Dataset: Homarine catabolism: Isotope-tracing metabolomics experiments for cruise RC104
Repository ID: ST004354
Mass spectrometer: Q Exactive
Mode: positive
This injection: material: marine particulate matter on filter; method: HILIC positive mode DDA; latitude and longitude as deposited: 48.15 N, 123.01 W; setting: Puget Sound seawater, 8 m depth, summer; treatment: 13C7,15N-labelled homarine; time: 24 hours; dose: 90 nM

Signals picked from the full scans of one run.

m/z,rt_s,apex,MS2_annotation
218.9746,884,2.9e5,
333.9683,884,1.8e5,
202.9971,884,1.2e5,
596.8970,884,1.1e5,
60.0451,884,1.1e5,
407.9357,884,9.7e4,
575.9766,884,8.6e4,
260.0011,884,5.4e5,
60.0645,884,1.1e5,
232.9908,884,1.0e5,
276.9643,884,9.9e4,
391.9581,884,9.4e4,
163.1328,895,1.3e5,
102.0342,895,8.2e4,
142.9385,913,1.1e5,
240.9565,916,1.1e5,
124.0413,931,9.3e4,
124.0414,939,9.4e4,
124.0412,964,9.3e4,
197.0084,990,1.1e5,
189.1597,992,8.2e4,C9H21N2O2+
124.0412,1002,1.0e5,
133.0972,1005,1.0e5,C5H13N2O2+
304.9367,1019,1.1e5,
124.0412,1023,8.7e4,
95.0496,1048,8.6e4,
124.0412,1060,9.2e4,
339.2640,1090,9.4e4,
163.1328,1101,1.4e5,
124.0412,1101,8.8e4,
147.1127,1118,2.2e5,
130.0863,1118,9.7e4,
84.0813,1120,1.1e5,
124.0413,1136,8.6e4,
60.0451,1157,1.0e5,
163.1328,1164,1.4e5,
124.0413,1167,8.5e4,
175.1189,1171,1.8e6,Arginine; C6H14N4O2 [M+H]+
130.0976,1174,9.6e4,
127.0979,1175,1.2e5,
124.0414,1219,8.5e4,
124.0413,1232,8.6e4,
124.0413,1264,9.1e4,
124.0413,1298,9.1e4,
163.1328,1304,1.4e5,
124.0413,1333,8.3e4,
72.0814,1335,5.1e5,
124.0413,1368,9.8e4,
143.0395,1381,4.2e5,
155.9818,1389,9.2e4,
123.0404,1392,1.0e6,
171.9593,1392,1.3e5,
140.0212,1392,1.0e5,
141.0508,1394,4.1e5,
119.0397,1394,2.2e5,
157.0284,1394,1.3e5,
130.9329,1394,1.0e5,
182.0236,1399,1.3e5,
97.9917,1401,1.5e6,
120.0237,1403,1.2e5,
163.1328,1405,1.4e5,
124.0414,1409,1.0e5,
116.0021,1415,2.6e5,
100.0247,1417,1.2e5,
259.1473,1420,6.9e5,
260.1506,1424,9.0e4,
122.0064,1431,1.3e5,
137.9838,1434,3.1e5,
96.9577,1435,2.5e5,
180.9639,1438,1.2e5,
94.0455,1438,1.1e5,
228.0687,1438,9.9e4,C10H14NO3S+
87.0922,1439,6.5e5,
85.0766,1439,4.5e5,
136.9497,1439,2.2e5,
203.9556,1439,2.0e5,
140.9714,1439,1.5e5,
120.9724,1440,1.8e5,
186.9440,1444,2.8e5,
114.0916,1445,2.9e5,C6H12NO+
484.8951,1445,1.0e5,
129.0310,1446,9.2e4,
128.9375,1448,8.3e4,
128.9804,1451,1.4e5,
61.0485,1451,1.0e5,
74.0607,1453,8.0e5,
103.0870,1453,3.1e5,
119.0817,1453,2.3e5,
101.0713,1453,2.2e5,
75.0559,1453,1.8e5,
86.0844,1453,8.5e4,
129.3320,1454,1.6e5,
128.8170,1458,8.3e4,
169.9800,1459,2.9e5,
215.0891,1460,9.7e4,
128.9366,1462,8.5e4,
128.9693,1462,8.4e4,
213.9392,1464,9.9e4,
128.9804,1465,2.0e5,
320.9042,1467,1.8e5,
